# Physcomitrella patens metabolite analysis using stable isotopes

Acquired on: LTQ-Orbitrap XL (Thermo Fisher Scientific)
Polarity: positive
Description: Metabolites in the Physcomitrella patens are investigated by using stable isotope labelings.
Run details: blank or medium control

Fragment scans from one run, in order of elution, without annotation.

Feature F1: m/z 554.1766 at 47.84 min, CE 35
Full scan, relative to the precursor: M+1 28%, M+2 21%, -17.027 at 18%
371.0197:100 491.3289:3 509.1452:3 518.4444:4 519.0900:8 534.5131:7 535.4114:15 536.2237:24 537.0877:8

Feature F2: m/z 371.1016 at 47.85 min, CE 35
353.2163:5 355.1242:100

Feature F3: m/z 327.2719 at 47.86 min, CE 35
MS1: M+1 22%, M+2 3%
111.0644:3 129.1009:3 143.0293:3 199.1926:4 213.1050:4 227.1574:5 251.0714:5 281.2505:6 291.2483:7 309.2336:100

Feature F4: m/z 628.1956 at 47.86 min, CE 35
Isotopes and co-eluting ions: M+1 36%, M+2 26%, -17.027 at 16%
207.2423:12 223.1440:18 240.2259:7 341.2516:9 355.1903:24 371.0206:100 374.6581:7 375.2836:7 429.2051:8 445.0295:29 487.5240:12 501.3591:9 540.4726:9 546.7590:12 564.6280:7 579.3517:9 582.3257:10 591.9474:15 592.6732:17 609.0124:12 609.8558:34 610.9382:15

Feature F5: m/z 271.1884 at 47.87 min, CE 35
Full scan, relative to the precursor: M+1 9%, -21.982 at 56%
95.0575:3 113.0419:7 211.1771:10 215.2416:13 225.0501:8 230.1471:6 235.0934:7 240.9799:4 243.2920:7 253.2127:100 254.1675:7 255.0794:3 269.1090:12 271.1898:9

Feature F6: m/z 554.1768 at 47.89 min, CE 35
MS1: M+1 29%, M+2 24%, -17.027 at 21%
371.0433:100 507.6696:4 518.8465:12 534.5685:7 535.2958:15 536.1934:26 536.9758:5

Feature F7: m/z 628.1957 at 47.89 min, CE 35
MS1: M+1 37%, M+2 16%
207.1478:18 223.0573:22 233.0559:9 267.3101:20 297.1863:12 355.0958:29 371.0377:100 444.9100:68 487.3281:16 546.4955:19 556.7011:8 565.0887:28 568.2050:12 582.1835:11 583.2005:10 592.3987:60 593.2033:33 597.1505:22 609.0776:28 610.2823:42 611.1575:14 612.2748:12

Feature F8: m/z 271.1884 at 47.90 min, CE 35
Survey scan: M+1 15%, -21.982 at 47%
95.0110:4 142.9871:5 156.9315:4 178.9599:5 187.2121:7 205.1112:4 211.2443:5 213.0483:3 215.2297:3 227.1458:5 233.2362:5 235.1126:18 244.0831:5 253.1589:100 255.0442:10 269.0788:11

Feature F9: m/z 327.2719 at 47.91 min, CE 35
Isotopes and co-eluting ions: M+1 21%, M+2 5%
111.1142:4 169.0811:4 213.0748:8 225.1836:3 227.1639:6 249.2180:10 251.0663:4 269.1151:5 291.2275:5 309.2930:100

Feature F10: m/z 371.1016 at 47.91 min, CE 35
352.3770:4 353.2936:3 355.0591:100

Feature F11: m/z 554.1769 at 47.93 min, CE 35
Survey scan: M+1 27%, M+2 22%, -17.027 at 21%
370.9526:100 491.1887:5 495.3617:4 516.9785:3 518.8495:22 534.3438:11 535.5319:26 536.4996:36

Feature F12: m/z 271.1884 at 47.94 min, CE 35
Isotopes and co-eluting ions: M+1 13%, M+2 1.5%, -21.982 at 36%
113.0945:3 141.1664:5 147.0857:11 161.1574:10 165.1932:4 169.0536:5 171.0365:4 186.9681:3 189.2165:3 201.1380:9 206.9977:12 211.2198:6 215.1665:6 225.1720:29 243.1119:14 251.3185:4 253.2209:100 256.2695:7

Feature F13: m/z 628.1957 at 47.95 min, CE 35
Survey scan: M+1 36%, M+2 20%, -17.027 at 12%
207.1268:25 209.1574:8 223.2619:32 225.0905:12 281.1164:8 296.7115:18 311.2667:9 355.1226:42 371.0175:100 375.4271:9 381.3833:12 429.0622:8 444.3806:11 445.0410:56 565.2566:12 569.0381:8 579.2745:9 589.9828:9 592.3282:33 593.1010:31 609.4525:21 610.4932:42

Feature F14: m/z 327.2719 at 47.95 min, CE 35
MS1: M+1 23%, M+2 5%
129.0888:4 143.1105:3 213.2724:7 227.1282:5 249.2354:11 250.8724:3 281.2200:5 291.1740:5 309.2307:100

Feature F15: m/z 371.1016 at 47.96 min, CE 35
353.2685:3 355.1939:100

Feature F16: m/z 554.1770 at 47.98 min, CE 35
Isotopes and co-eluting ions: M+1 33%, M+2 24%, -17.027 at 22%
371.0788:100 491.2187:6 509.2103:4 518.9495:14 534.3104:5 535.2214:13 536.2211:31 537.1685:9

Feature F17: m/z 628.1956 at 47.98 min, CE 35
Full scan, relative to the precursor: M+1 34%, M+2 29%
207.0664:14 223.0600:29 233.9352:8 313.3091:8 355.1064:20 361.3442:6 371.0525:100 374.2820:6 392.9736:7 409.3591:6 415.1351:8 429.1380:11 435.5138:10 445.0189:29 519.1310:7 564.7774:14 569.9708:7 582.1747:8 591.8845:7 592.7409:29 609.5220:20 610.3911:34

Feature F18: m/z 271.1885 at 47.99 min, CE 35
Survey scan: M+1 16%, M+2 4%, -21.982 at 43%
92.0085:4 121.0577:4 153.1806:5 161.1805:3 171.1135:7 177.0655:4 187.1291:4 197.2534:14 213.2173:6 215.1526:8 225.1829:14 226.8701:3 235.0996:23 253.2008:100 254.0214:6 255.0522:21 269.1075:8

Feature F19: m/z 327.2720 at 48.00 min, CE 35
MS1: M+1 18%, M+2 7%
123.0749:4 129.1010:4 143.1639:3 213.2021:7 227.2068:7 249.1786:10 281.1932:4 291.1988:7 309.2612:100

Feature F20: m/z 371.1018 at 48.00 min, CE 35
353.2613:4 355.0484:100

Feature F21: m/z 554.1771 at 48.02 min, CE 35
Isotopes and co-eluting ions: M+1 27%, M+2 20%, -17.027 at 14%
370.9940:100 509.2227:5 517.3047:3 519.0222:14 523.2076:3 535.2740:17 536.2352:27 537.3933:4

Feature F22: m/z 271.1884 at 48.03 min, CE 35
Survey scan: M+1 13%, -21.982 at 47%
109.1290:4 147.1742:3 159.1251:3 189.2321:8 200.9935:6 224.9689:9 229.9664:3 235.2074:8 250.8149:9 253.1031:100 254.0970:5 254.9550:4 258.9095:6 261.8230:5 269.1508:17

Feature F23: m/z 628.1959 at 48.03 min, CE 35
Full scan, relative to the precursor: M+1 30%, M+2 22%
207.1377:7 223.1168:18 321.2830:5 355.1624:26 370.9594:100 374.1784:6 375.3347:17 376.4252:5 388.7632:5 445.0492:44 512.3954:5 565.1345:7 568.2382:4 569.6689:5 578.4949:6 579.2012:6 582.1896:19 583.3044:7 592.6104:44 593.3054:6 609.0586:5 610.1459:31

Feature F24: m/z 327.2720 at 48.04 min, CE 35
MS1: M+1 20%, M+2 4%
213.1938:6 215.0439:4 227.1312:4 249.2845:8 291.3320:4 309.2365:100

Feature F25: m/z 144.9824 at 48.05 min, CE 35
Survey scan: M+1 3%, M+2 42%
103.8843:100

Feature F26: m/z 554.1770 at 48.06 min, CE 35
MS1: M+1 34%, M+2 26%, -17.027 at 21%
371.0392:100 509.1638:3 518.7114:16 519.4349:3 534.8909:14 535.8431:22 536.5991:15

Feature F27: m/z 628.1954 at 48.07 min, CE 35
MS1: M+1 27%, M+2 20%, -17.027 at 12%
206.9861:26 223.0848:18 240.7248:6 274.1112:6 341.2506:5 354.9930:30 370.9138:100 374.6917:13 405.3069:5 445.0353:40 503.3213:6 504.7470:9 529.2934:8 538.2127:6 547.3047:6 554.5966:7 567.3735:9 578.4329:7 592.6456:27 608.6126:6 609.5758:46 610.5267:19

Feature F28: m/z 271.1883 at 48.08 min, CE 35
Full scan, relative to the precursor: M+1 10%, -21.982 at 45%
123.0852:5 147.1578:6 191.0915:3 195.2173:5 211.0104:8 212.8197:8 215.2128:8 225.1764:4 235.2689:15 240.2806:4 243.1767:5 253.0400:100 255.1271:5 269.0194:9

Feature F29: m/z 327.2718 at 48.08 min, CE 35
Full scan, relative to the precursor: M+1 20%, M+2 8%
111.0703:3 129.1372:3 143.1310:3 213.2563:7 227.2418:7 249.2023:8 281.2566:5 291.2849:5 309.2875:100

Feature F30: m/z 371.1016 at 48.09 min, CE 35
352.7844:5 355.0946:100
